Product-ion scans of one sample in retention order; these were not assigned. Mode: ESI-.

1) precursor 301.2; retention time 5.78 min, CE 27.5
MZ = 283.1 257.3 223.2 203.2 163.2
INTENSITY = 4 100 1 7 2

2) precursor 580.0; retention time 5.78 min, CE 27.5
MZ = 518.4 504.4 459.2 433.2
INTENSITY = 6 1 6 100

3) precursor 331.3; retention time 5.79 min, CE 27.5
MZ = 331.3 314.2 313.3
INTENSITY = 3 15 100

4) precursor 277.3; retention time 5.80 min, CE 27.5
MZ = 275.2 260.3 259.2 258.4 257.1 234.2 233.2 219.2 205.2 191.2 179.3
INTENSITY = 3 4 29 2 3 5 100 2 1 1 9

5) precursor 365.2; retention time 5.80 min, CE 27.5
MZ = 291.2 273.1
INTENSITY = 59 100

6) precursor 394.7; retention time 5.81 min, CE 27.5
MZ = 394.4 386.0 380.4 379.4 378.4 377.8 377.1 376.3 375.4 374.3 373.3 372.4 371.1 368.3 366.5 365.8 364.9 363.4 354.5 351.3 350.3 349.3 348.4 339.3 338.3 337.3 334.9 333.2 331.3 321.1 319.1 303.2 295.2 284.1 277.3 139.0
INTENSITY = 14 5 4 6 5 6 44 34 18 9 11 16 5 9 17 12 19 21 9 24 32 9 9 23 100 10 11 13 5 14 10 19 5 5 6 14

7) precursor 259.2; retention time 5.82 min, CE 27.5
MZ = 259.2 257.2 255.1 242.3 241.2 240.2 239.2 237.1 232.2 231.1 228.2 217.2 204.2 203.1 202.1 201.0 175.2 174.1 173.1 172.5 164.1 163.2 160.0 159.0 149.1 145.9 135.0 123.0 119.1 109.9 109.0 97.0 95.0 84.0 83.0 80.9
INTENSITY = 3 9 13 4 19 28 100 3 8 51 2 3 3 26 2 2 10 9 9 2 3 24 9 24 13 19 3 20 2 4 39 42 16 2 68 20

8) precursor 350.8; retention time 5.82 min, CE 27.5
MZ = 337.2 336.3 335.2 277.2 259.3 233.2
INTENSITY = 2 8 10 57 18 100

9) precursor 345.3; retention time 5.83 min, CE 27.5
MZ = 332.3 331.3 327.4 314.3 313.3
INTENSITY = 1 5 1 21 100

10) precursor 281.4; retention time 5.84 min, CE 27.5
MZ = 281.4 264.4 263.3 262.3 260.3 253.4 251.0 250.3 249.2 248.2 245.4 239.2 237.1 235.4 234.2 233.3 225.3 224.0 221.5 219.2 214.8 210.0 198.1 193.1 191.0 190.2 183.1 181.0 173.2 169.2 151.1 141.0 124.1 113.1 98.7 83.0
INTENSITY = 72 26 100 12 2 6 2 5 4 8 2 4 9 2 11 2 4 2 3 3 5 2 2 2 2 2 6 2 3 2 2 2 2 2 3 2

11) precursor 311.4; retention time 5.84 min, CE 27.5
MZ = 311.2 294.2 293.3 283.3 266.0 248.2 237.3 213.3 210.2 184.0 183.1 170.1 149.1 148.2 113.1
INTENSITY = 36 35 100 2 4 1 1 1 2 16 39 2 1 2 2

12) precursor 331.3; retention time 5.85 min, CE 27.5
MZ = 331.3 314.3 313.3
INTENSITY = 3 16 100

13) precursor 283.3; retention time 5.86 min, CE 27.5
MZ = 283.2 267.1 266.2 265.3 264.2 263.2 255.5 253.4 241.3 240.2 239.2 227.3 226.1 222.6 221.5 211.1 207.1 205.1 203.1 199.1 197.0 195.0 189.1 186.9 183.2 176.7 175.4 174.1 170.6 169.0 163.1 161.1 155.7 135.1 119.4 83.1
INTENSITY = 100 4 25 94 8 4 5 2 7 2 3 8 2 3 2 5 2 2 5 7 4 7 6 5 2 5 3 20 2 3 5 3 3 3 2 4

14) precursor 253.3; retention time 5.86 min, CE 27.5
MZ = 253.2 236.1 235.1 233.2 211.1 177.2 170.0 120.9 96.8
INTENSITY = 100 7 31 1 1 1 1 1 1

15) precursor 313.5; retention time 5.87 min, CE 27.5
MZ = 313.4 298.3 297.3 296.1 295.3 294.3 292.6 269.1 242.8 239.0 184.1
INTENSITY = 10 17 13 1 60 100 2 3 1 4 4

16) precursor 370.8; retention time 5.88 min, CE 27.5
MZ = 371.1 369.3 356.3 355.3 354.4 353.3 352.5 351.1 344.1 341.3 339.1 338.2 336.4 327.2 326.2 325.3 323.4 314.4 313.3 312.2 311.4 310.4 309.2 307.3 299.3 297.2 296.2 290.4 283.2 255.1 254.0 253.1 241.2 227.2 225.0 199.7
INTENSITY = 11 25 5 27 64 100 32 15 5 7 5 9 5 20 37 17 14 11 37 17 34 4 5 5 14 26 12 6 13 9 10 46 9 17 5 10

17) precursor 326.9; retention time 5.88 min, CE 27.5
MZ = 325.3 310.9 310.2 309.2 299.3 296.4 295.2 291.2 283.2 281.1 268.6 265.4 255.3 254.2 248.9 241.2 233.1 185.1 184.1 183.0
INTENSITY = 3 2 5 100 3 1 4 6 20 3 3 2 2 2 1 1 2 2 7 7

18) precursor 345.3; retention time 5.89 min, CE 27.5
MZ = 332.4 331.4 327.4 314.3 313.4
INTENSITY = 1 5 1 18 100

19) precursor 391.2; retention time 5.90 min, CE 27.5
MZ = 317.1 299.2 273.3 147.0
INTENSITY = 53 100 1 2

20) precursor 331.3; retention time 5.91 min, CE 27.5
MZ = 331.3 314.4 313.3
INTENSITY = 4 20 100

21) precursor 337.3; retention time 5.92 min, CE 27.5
MZ = 337.6 322.3 321.5 320.3 319.4 318.4 309.3 307.3 295.0 294.1 293.2 292.4 291.4 280.1 279.2 278.3 271.4 263.1 255.3 254.4 239.8 237.3 235.8 233.4 230.3 226.2 225.0 211.0 210.0 209.2 198.0 196.1 134.8 123.1
INTENSITY = 24 4 8 26 100 14 12 1 1 8 16 8 3 24 2 2 5 12 4 14 2 7 4 2 3 1 2 1 1 4 5 5 2 1

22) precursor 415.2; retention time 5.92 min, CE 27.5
MZ = 371.3 341.2 323.2 297.3 281.4 279.3 269.3 183.1 147.1
INTENSITY = 3 100 99 12 1 2 1 2 1

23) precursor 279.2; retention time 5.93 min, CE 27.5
MZ = 279.1 262.2 261.2 259.2 251.2 243.0 235.4 234.2 233.1 204.2 83.0
INTENSITY = 5 18 100 6 2 2 2 2 2 1 1

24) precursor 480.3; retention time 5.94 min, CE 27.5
MZ = 437.4 425.3 424.4 423.2 421.3 409.4 408.4
INTENSITY = 4 2 63 6 3 100 9

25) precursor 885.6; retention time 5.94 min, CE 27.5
MZ = 724.5 723.6 619.3 602.4 601.3 600.5 599.4 582.4 581.4 580.6 579.3 525.1 440.3 439.2 437.3 420.3 419.3 315.0 304.4 303.2 297.0 284.3 283.3 259.2
INTENSITY = 2 1 3 3 18 9 27 19 100 7 6 1 1 5 3 8 59 1 3 16 12 8 62 2

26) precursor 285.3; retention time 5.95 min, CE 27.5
MZ = 283.4 281.3 268.2 267.2 266.5 265.1 257.1 255.2 243.3 239.2 231.2 229.1 205.0 202.1 201.2 200.5 199.1 189.1 187.1 186.2 185.2 181.2 175.2 174.1 173.2 163.2 161.1 159.1 149.2 148.5 146.0 137.0 135.0 123.0 109.0 83.0
INTENSITY = 3 1 21 100 5 11 4 5 2 4 1 4 3 1 17 4 3 14 2 3 2 3 5 90 5 3 10 12 3 2 1 4 3 6 4 4

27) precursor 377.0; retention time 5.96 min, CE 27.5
MZ = 303.2 285.2 259.2
INTENSITY = 83 26 100

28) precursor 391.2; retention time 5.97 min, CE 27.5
MZ = 317.2 299.2 273.3 147.0
INTENSITY = 44 100 2 2

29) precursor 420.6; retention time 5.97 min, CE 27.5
MZ = 403.3 402.3 401.3 393.5 391.4 389.2 388.4 387.4 378.3 376.3 375.2 365.4 364.1 363.2 350.2 349.3 348.2 347.2 346.2 345.4 344.2 343.1 329.2 328.4 327.4 326.5 323.3 311.7 303.3 285.1 284.3 283.2 281.4 257.2 240.8 229.0
INTENSITY = 100 17 23 10 7 16 8 31 3 5 10 7 3 10 5 4 7 5 5 70 20 6 27 6 25 13 3 5 7 17 20 10 5 6 5 6

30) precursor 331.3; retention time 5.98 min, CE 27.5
MZ = 331.2 314.2 313.2
INTENSITY = 5 22 100

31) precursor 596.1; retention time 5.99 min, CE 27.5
MZ = 506.3 505.4 463.4 461.3 435.2
INTENSITY = 2 5 4 3 100

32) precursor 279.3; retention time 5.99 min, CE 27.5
MZ = 279.2 262.3 261.2 259.2 243.2 223.9
INTENSITY = 2 16 100 5 2 1

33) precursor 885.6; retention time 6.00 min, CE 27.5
MZ = 619.4 602.2 601.3 600.5 599.4 582.5 581.3 440.1 439.1 437.3 420.3 419.3 315.1 304.4 303.3 298.0 297.0 284.3 283.2 259.4
INTENSITY = 2 5 17 6 23 20 100 1 5 2 11 51 2 3 16 1 11 6 56 2

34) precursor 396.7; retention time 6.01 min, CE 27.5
MZ = 396.5 380.3 379.5 378.5 377.6 369.9 369.0 367.3 366.2 365.2 364.3 363.2 361.3 354.3 352.8 351.4 347.1 340.3 339.1 337.4 335.3 324.4 323.3 322.0 320.0 316.3 309.9 304.3 296.3 293.8 287.2 279.4 276.0 263.0 240.1 156.2
INTENSITY = 9 5 14 9 23 4 100 12 20 9 48 8 10 6 36 43 3 14 8 7 7 6 7 4 6 7 6 11 7 4 15 16 10 4 4 4

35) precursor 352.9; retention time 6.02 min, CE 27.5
MZ = 351.2 350.3 347.1 338.3 337.2 336.2 334.8 325.5 324.3 322.5 320.7 311.1 310.4 309.2 306.0 297.3 296.3 295.0 294.2 293.1 284.5 282.0 279.3 272.0 265.1 253.3 241.3 234.3 216.0 183.1 166.9 134.9 111.9 110.9
INTENSITY = 3 7 16 6 100 54 7 20 21 2 8 2 1 11 1 5 4 2 1 3 3 4 4 3 3 2 6 3 2 1 4 1 1 9

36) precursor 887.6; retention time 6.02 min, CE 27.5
MZ = 619.3 603.4 602.3 601.3 600.4 599.3 583.3 582.4 581.3 440.2 439.2 438.5 437.4 421.4 420.3 419.3 315.1 304.3 303.2 297.0 284.3 283.3 259.1
INTENSITY = 2 1 7 20 7 21 6 27 100 1 8 2 4 3 13 57 1 3 14 8 8 48 3

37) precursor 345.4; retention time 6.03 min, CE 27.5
MZ = 332.4 331.3 327.2 314.4 313.3
INTENSITY = 2 5 2 26 100

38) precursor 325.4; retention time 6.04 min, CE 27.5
MZ = 325.1 308.3 307.3 306.2 305.1 298.3 297.3 292.3 283.2 282.3 281.2 280.4 279.4 268.8 262.2 261.5 256.1 253.0 251.5 242.8 241.2 240.0 227.3 226.0 215.2 212.0 204.1 200.1 198.2 197.0 189.2 184.1 183.0 170.1 160.9 148.0
INTENSITY = 43 23 100 6 3 8 32 3 5 7 17 9 9 5 5 7 3 6 7 5 5 7 6 4 3 4 5 4 7 9 3 27 77 6 7 3

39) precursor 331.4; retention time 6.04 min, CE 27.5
MZ = 331.3 314.3 313.3 286.4
INTENSITY = 4 22 100 1

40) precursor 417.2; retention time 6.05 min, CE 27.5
MZ = 343.2 325.2
INTENSITY = 100 29

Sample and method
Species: Rattus norvegicus
Acquired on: Thermo Q Exactive Orbitrap
Preparation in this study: Brain hemisphere flash frozen in liquid nitrogen; reversed phase ACE Excel 2 C18-PFP column (100 x 2.1 mm, 2 um); Thermo Q Exactive Orbitrap, positive and negative modes.
Sample: method: negative mode, reversed phase C18-PFP; material: brain tissue; chromatography: Reversed phase; ACE Excel 2 C18-PFP (100 x 2.1mm, 2um)
Dataset: Cocaine administration and withdrawal
Repository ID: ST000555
